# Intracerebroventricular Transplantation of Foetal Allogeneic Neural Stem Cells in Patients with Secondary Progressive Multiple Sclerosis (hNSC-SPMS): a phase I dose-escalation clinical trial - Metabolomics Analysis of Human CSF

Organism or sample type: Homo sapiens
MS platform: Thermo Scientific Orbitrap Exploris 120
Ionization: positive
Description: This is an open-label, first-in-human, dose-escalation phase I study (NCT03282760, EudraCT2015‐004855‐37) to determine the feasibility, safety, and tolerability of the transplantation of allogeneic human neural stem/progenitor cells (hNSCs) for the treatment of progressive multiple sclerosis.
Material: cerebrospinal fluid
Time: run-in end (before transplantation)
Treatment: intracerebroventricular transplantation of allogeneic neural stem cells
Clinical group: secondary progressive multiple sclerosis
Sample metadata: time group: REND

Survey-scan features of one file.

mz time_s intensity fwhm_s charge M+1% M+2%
175.492 229 5.0e5 3 - - -
102.536 229 5.0e5 2 - - -
142.991 229 4.6e5 2 - - -
119.514 229 4.1e5 1 - - -
183.982 229 3.8e5 3 - - -
185.997 229 3.6e5 2 - - -
154.486 229 3.0e5 2 - - -
211.010 229 2.9e5 1 - - -
108.518 229 2.6e5 4 - - -
78.999 229 2.5e5 3 - - -
169.006 229 2.5e5 3 - - -
480.309 229 2.5e5 2 - - -
332.911 229 2.3e5 2 - - -
130.035 229 2.3e5 2 - - -
208.015 229 2.1e5 2 - - -
120.026 229 1.9e5 5 - - -
407.346 229 1.9e5 3 - - -
407.756 229 1.8e5 2 - - -
206.014 229 1.8e5 3 - - -
206.018 229 1.7e5 3 - - -
121.023 229 1.6e5 4 - - -
399.764 229 1.3e5 3 - - -
234.132 229 7.8e5 5 - - -
175.980 229 7.5e5 2 - - -
196.017 229 7.3e5 4 - - -
172.006 229 6.6e5 4 - - -
200.000 229 6.4e5 4 - - -
131.035 229 6.3e5 4 - - -
137.988 229 6.2e5 4 - - -
296.038 229 5.8e5 5 2 42 -
326.920 229 5.6e5 3 - - -
188.000 229 4.8e5 2 - - -
117.960 229 4.7e5 5 - - -
297.880 229 4.7e5 2 - - -
203.022 229 4.6e5 3 - - -
129.536 229 4.4e5 4 - - -
157.974 229 4.3e5 4 - - -
340.905 229 3.3e5 2 - - -
130.958 229 3.1e5 2 - - -
133.530 229 2.9e5 3 - - -
128.951 229 2.6e5 3 - - -
143.997 229 2.5e5 2 - - -
131.032 229 2.3e5 3 - - -
303.904 229 2.2e5 3 - - -
79.997 229 2.2e5 2 - - -
538.145 229 2.1e5 3 - - -
398.341 229 2.0e5 2 - - -
400.766 229 1.8e5 2 - - -
788.617 229 1.7e5 4 - - -
92.006 229 1.5e5 5 - - -
300.555 229 1.3e5 2 - - -
153.949 229 7.0e5 2 - - -
114.967 229 6.1e5 2 - - -
178.991 229 6.0e5 6 - - -
302.916 229 4.9e5 5 - - -
338.907 229 4.6e5 2 - - -
248.148 229 4.5e5 4 - - -
246.862 229 3.7e5 2 - - -
155.987 229 3.7e5 4 - - -
139.041 229 3.6e5 4 - - -
114.519 229 3.4e5 3 - - -
150.996 229 3.2e5 6 - - -
67.996 229 3.2e5 2 - - -
313.894 229 3.0e5 2 - - -
585.271 229 2.9e5 6 - - -
254.645 229 2.7e5 3 - - -
100.932 229 2.6e5 2 - - -
213.011 229 2.4e5 2 - - -
196.994 229 2.2e5 3 - - -
108.015 229 2.2e5 6 - - -
129.979 229 2.0e5 5 - - -
591.069 229 2.0e5 2 - - -
299.879 229 1.9e5 1 - - -
162.985 229 1.9e5 4 - - -
397.333 229 1.8e5 1 - - -
595.156 229 1.7e5 8 - - -
300.921 229 1.6e5 5 - - -
405.824 229 1.5e5 2 - - -
217.007 229 1.5e5 2 - - -
149.045 229 1.5e5 4 - - -
132.955 229 1.4e5 2 - - -
811.669 229 1.4e5 4 - - -
119.517 229 1.4e5 2 - - -
79.018 229 1.2e5 2 - - -
434.306 230 7.4e5 3 - - -
151.950 230 6.7e5 3 - - -
224.012 230 6.5e5 4 - - -
105.520 230 6.2e5 2 - - -
142.959 230 5.2e5 4 - - -
299.633 230 5.1e5 1 - - -
105.016 230 5.0e5 4 - - -
169.977 230 4.9e5 4 - - -
108.023 230 4.8e5 6 - - -
122.964 230 4.0e5 2 - - -
161.995 230 3.3e5 3 - - -
121.958 230 3.2e5 1 - - -
167.963 230 3.0e5 3 - - -
115.517 230 3.0e5 2 - - -
140.951 230 2.9e5 5 - - -
131.023 230 2.8e5 2 - - -
313.929 230 2.7e5 4 - - -
261.465 230 2.5e5 2 - - -
118.017 230 2.3e5 2 - - -
239.237 230 2.2e5 7 - - -
113.528 230 2.2e5 3 - - -
177.981 230 2.1e5 4 - - -
70.013 230 1.9e5 2 - - -
96.011 230 1.9e5 5 - - -
169.960 230 1.8e5 2 - - -
78.500 230 1.8e5 3 - - -
103.011 230 1.8e5 1 - - -
406.338 230 1.6e5 2 - - -
261.890 230 1.5e5 4 - - -
125.530 230 6.1e5 3 - - -
131.022 230 3.1e5 2 - - -
407.820 230 3.0e5 4 - - -
201.991 230 2.8e5 5 - - -
544.340 230 2.8e5 1 - - -
115.516 230 2.7e5 3 - - -
161.494 230 2.6e5 3 - - -
147.970 230 2.5e5 3 - - -
96.961 230 2.3e5 2 - - -
117.026 230 2.3e5 5 - - -
252.401 230 2.0e5 2 - - -
152.489 230 2.0e5 2 - - -
272.914 230 1.8e5 3 - - -
279.900 230 1.8e5 4 - - -
86.006 230 1.7e5 3 - - -
297.037 230 1.7e5 4 - - -
427.797 230 1.6e5 1 - - -
129.524 230 1.4e5 5 - - -
69.495 230 1.3e5 2 - - -
200.996 230 6.3e5 4 - - -
311.633 230 5.7e5 1 - - -
91.009 230 4.0e5 1 - - -
213.946 230 3.9e5 3 - - -
165.983 230 3.9e5 4 - - -
359.819 230 3.5e5 4 - - -
125.536 230 3.1e5 3 - - -
259.029 230 2.9e5 5 - - -
193.504 230 2.3e5 3 - - -
234.460 230 2.0e5 2 - - -
113.029 230 2.0e5 3 - - -
568.340 230 2.0e5 2 - - -
123.955 230 1.5e5 1 - - -
282.131 230 1.5e5 1 - - -
89.003 230 1.5e5 4 - - -
69.495 230 1.4e5 2 - - -
150.988 230 1.3e5 3 - - -
137.964 230 1.3e5 4 - - -
190.071 230 1.2e5 2 - - -
181.996 230 4.8e5 5 - - -
107.020 230 4.8e5 6 - - -
96.515 230 2.7e5 5 - - -
107.518 230 2.3e5 2 - - -
72.937 230 2.2e5 3 - - -
300.055 230 2.2e5 6 - - -
456.168 230 1.9e5 4 - - -
249.957 230 1.6e5 4 - - -
252.460 230 1.5e5 3 - - -
119.029 231 6.2e5 4 - - -
137.037 231 3.3e5 2 - - -
224.992 231 1.4e5 3 - - -
468.309 231 1.4e5 1 - - -
238.462 231 1.2e5 5 - - -
330.163 231 9.1e4 2 - - -
117.530 231 3.4e5 5 - - -
168.999 231 2.3e5 5 - - -
140.981 231 2.3e5 4 - - -
131.023 231 1.9e5 4 - - -
169.002 231 1.6e5 2 - - -
77.001 231 1.4e5 3 - - -
147.984 231 1.1e5 2 - - -
105.520 231 5.3e5 3 - - -
119.523 231 3.8e5 6 - - -
200.972 231 3.6e5 6 - - -
150.014 231 2.9e5 9 - - -
333.047 231 2.6e5 5 2 54 -
166.991 231 2.5e5 4 - - -
251.935 231 2.4e5 4 - - -
127.972 231 2.3e5 4 - - -
630.193 231 2.2e5 8 - - -
298.082 231 1.1e5 3 - - -
138.480 231 4.6e5 3 - - -
164.994 231 1.2e5 2 - - -
125.964 232 3.3e5 4 - - -
249.939 232 2.9e5 4 - - -
138.980 232 1.7e5 3 - - -
166.004 232 1.4e5 1 - - -
147.031 232 8.1e5 7 - - -
554.176 232 6.5e5 39 - - -
167.013 232 3.5e5 6 - - -
193.989 232 3.0e5 4 - - -
282.279 232 2.0e5 2 - - -
119.515 232 1.7e5 6 - - -
327.253 232 1.6e5 5 - - -
123.955 232 9.5e4 2 - - -
110.035 232 8.8e4 2 - - -
668.178 232 1.3e5 7 - - -
110.009 233 2.1e5 3 - - -
133.033 233 1.6e5 2 - - -
174.128 233 1.2e5 11 - - -
835.669 233 2.5e5 2 - - -
115.522 233 1.4e5 5 - - -
374.098 233 1.2e5 4 - - -
522.136 233 1.1e5 10 - - -
226.012 233 8.9e4 3 - - -
953.978 233 4.9e5 1 - - -
173.030 233 4.3e5 13 - - -
954.193 233 1.9e5 2 - - -
862.854 233 1.2e5 2 - - -
247.943 233 1.1e5 2 - - -
132.004 233 3.5e5 8 - - -
955.265 233 3.2e5 2 - - -
955.192 233 3.1e5 3 - - -
891.846 233 2.5e5 1 - - -
890.513 234 5.2e5 2 - - -
318.887 234 3.3e5 3 - - -
786.749 234 2.5e5 3 - - -
786.687 234 2.1e5 2 - - -
954.265 234 2.0e5 6 - - -
213.983 234 1.5e5 3 - - -
277.860 234 1.1e5 2 - - -
165.994 234 8.8e4 2 - - -
174.953 234 4.2e5 5 - - -
955.479 234 3.1e5 5 - - -
891.580 234 2.9e5 3 3 95 -
891.714 234 2.9e5 2 - - -
786.806 234 2.7e5 1 - - -
955.120 234 2.6e5 5 - - -
955.049 234 2.6e5 2 2 108 -
836.043 234 2.5e5 2 - - -
836.169 234 1.9e5 4 - - -
954.905 234 1.7e5 2 2 104 -
890.780 234 1.7e5 4 - - -
737.732 234 1.5e5 4 - - -
954.337 234 1.4e5 2 - - -
174.957 234 9.2e4 1 - - -
91.028 234 8.7e4 2 - - -
835.856 234 3.0e5 2 - - -
836.106 234 2.0e5 4 - - -
829.823 234 1.6e5 3 - - -
890.447 234 2.5e5 4 - - -
786.985 234 2.1e5 2 - - -
891.312 234 1.6e5 3 3 242 -
190.071 234 9.8e4 2 - - -
320.884 234 9.0e4 1 - - -
890.647 235 2.9e5 2 - - -
891.780 235 2.8e5 3 - - -
737.620 235 2.4e5 3 - - -
786.629 235 2.4e5 2 - - -
835.794 235 2.1e5 6 - - -
131.930 235 1.6e5 4 - - -
224.067 235 7.9e4 4 - - -
156.991 235 5.7e5 8 - - -
834.921 235 3.5e5 2 - - -
575.106 235 1.1e5 12 - - -
835.982 235 3.4e5 2 - - -
891.381 235 2.5e5 2 - - -
282.910 235 2.5e5 8 - - -
890.579 235 2.3e5 4 - - -
786.571 235 1.4e5 3 - - -
213.946 235 8.3e4 2 - - -
544.340 235 2.3e5 5 - - -
953.834 235 1.4e5 4 - - -
241.884 235 1.1e5 4 - - -
494.324 235 1.0e5 4 - - -
562.130 235 8.1e4 6 - - -
112.520 236 3.9e5 4 - - -
954.050 236 2.2e5 4 - - -
835.106 236 1.7e5 2 - - -
953.762 236 1.2e5 2 - - -
287.633 236 1.8e5 3 - - -
299.633 236 1.4e5 4 - - -
120.026 236 7.1e4 2 - - -
199.029 236 1.5e5 16 - - -
84.081 236 8.3e4 10 - - -
669.175 236 7.8e4 10 - - -
835.232 236 7.0e4 2 - - -
953.906 237 2.2e5 5 - - -
891.513 237 1.9e5 3 - - -
83.038 237 1.1e5 5 - - -
91.009 237 8.6e4 4 - - -
354.932 237 7.2e4 8 - - -
545.344 237 6.5e4 4 - - -
745.154 237 6.0e4 3 - - -
520.340 237 3.2e5 5 - - -
165.994 237 6.4e4 5 - - -
954.978 237 2.1e5 4 - - -
835.732 237 1.5e5 2 - - -
96.515 237 8.9e4 5 - - -
890.180 237 8.4e4 3 - - -
890.381 237 2.5e5 5 - - -
140.068 237 2.1e5 16 - - -
556.173 237 1.8e5 35 - - -
119.515 237 7.2e4 3 - - -
835.980 238 1.5e5 1 - - -
891.845 238 1.2e5 3 - - -
743.150 238 1.0e5 3 - - -
835.045 238 7.7e4 2 - - -
836.106 238 1.2e5 2 - - -
954.122 238 1.1e5 2 - - -
954.193 238 9.9e4 2 - - -
110.542 238 9.3e4 8 - - -
536.166 238 8.0e4 9 - - -
271.917 238 6.6e4 6 - - -
133.975 238 6.2e4 6 - - -
93.004 238 1.9e5 17 - - -
954.050 238 1.7e5 2 1 74 -
954.407 238 1.0e5 2 - - -
300.055 238 6.7e4 7 - - -
247.943 238 6.5e4 3 - - -
503.108 238 5.2e4 9 - - -
786.983 238 9.4e4 2 - - -
139.041 238 5.0e4 3 - - -
113.517 239 1.7e5 13 - - -
834.856 239 7.6e4 2 - - -
557.173 239 5.2e4 23 - - -
248.148 239 5.0e4 4 - - -
373.105 239 7.0e4 8 - - -
146.081 239 5.7e4 2 - - -
834.669 239 5.3e4 2 - - -
891.846 240 1.1e5 2 - - -
94.547 240 8.2e4 7 - - -
890.714 240 1.6e5 2 - - -
891.380 240 1.4e5 3 - - -
834.919 240 1.2e5 3 - - -
174.957 240 5.6e4 6 - - -
127.972 240 5.3e4 1 - - -
213.983 240 4.1e4 2 - - -
785.806 240 6.4e4 2 - - -
596.156 240 5.6e4 5 - - -
143.997 240 5.4e4 11 - - -
891.314 240 5.3e4 3 - - -
83.039 240 4.6e4 3 - - -
103.956 240 4.6e4 9 - - -
94.003 240 7.8e4 11 - - -
119.029 241 1.1e5 5 - - -
114.517 241 9.5e4 9 - - -
142.962 241 4.9e4 5 - - -
104.031 241 4.4e4 8 - - -
102.010 241 1.4e5 14 - - -
890.379 241 1.1e5 1 - - -
69.994 241 4.7e4 2 - - -
147.970 241 5.7e4 9 - - -
196.994 241 5.3e4 8 - - -
145.035 241 2.5e5 26 - - -
103.009 241 6.0e4 9 - - -
836.233 242 6.7e4 2 - - -
501.087 242 6.6e4 7 - - -
953.835 242 6.2e4 2 - - -
122.019 242 4.7e4 9 - - -
331.916 242 4.2e4 3 - - -
159.006 242 4.1e4 5 - - -
129.979 242 4.4e4 9 - - -
234.957 242 4.3e4 6 - - -
78.999 243 5.1e4 5 - - -
340.285 243 4.5e4 10 - - -
98.016 243 4.5e4 3 - - -
247.943 243 4.4e4 9 - - -
221.035 243 4.7e4 12 - - -
191.001 243 4.3e4 4 - - -
649.125 243 4.0e4 8 - - -
92.504 243 4.3e4 6 - - -
145.050 244 3.1e5 11 - - -
119.029 244 6.3e4 3 - - -
112.520 244 1.8e5 3 - - -
610.185 244 5.4e4 13 - - -
539.147 244 5.4e4 29 - - -
83.039 244 4.3e4 37 - - -
835.170 244 4.3e4 2 - - -
190.071 244 9.0e4 15 - - -
114.021 245 4.0e4 8 - - -
704.212 246 4.6e4 11 - - -
74.032 246 4.3e4 2 - - -
217.998 246 4.1e4 24 - - -
68.993 246 2.4e5 8 - - -
112.520 246 1.6e5 4 - - -
201.984 247 4.9e4 10 - - -
197.992 248 4.7e4 18 - - -
119.029 249 4.9e4 8 - - -
94.547 251 5.4e4 11 - - -
227.983 251 8.7e4 36 - - -
173.989 252 6.6e4 19 - - -
373.105 252 4.9e4 10 - - -
200.991 254 4.5e4 7 - - -
112.520 255 9.4e4 3 - - -
112.520 256 8.8e4 2 - - -
116.962 257 4.7e4 22 - - -
112.520 258 9.7e4 2 - - -
112.520 262 7.1e4 2 - - -
112.520 264 6.7e4 1 - - -
170.469 267 4.0e4 14 - - -
270.910 267 4.0e4 29 - - -
373.105 269 5.3e4 12 - - -
112.520 269 6.1e4 11 - - -
110.522 273 1.2e5 5 - - -
99.014 275 2.1e5 1 - - -
110.522 278 1.0e5 4 - - -
99.014 279 2.5e5 5 - - -
90.008 282 1.1e5 1 - - -
110.522 283 8.8e4 3 - - -
90.008 283 1.1e5 1 - - -
99.014 284 2.2e5 4 - - -
90.008 284 1.0e5 2 - - -
110.522 285 7.3e4 2 - - -
99.014 286 2.1e5 4 - - -
90.008 286 1.0e5 3 - - -
110.522 288 7.6e4 3 - - -
90.008 289 9.0e4 2 - - -
99.014 289 2.0e5 2 - - -
90.008 290 9.1e4 1 - - -
90.008 293 8.7e4 3 - - -
110.522 293 6.7e4 4 - - -
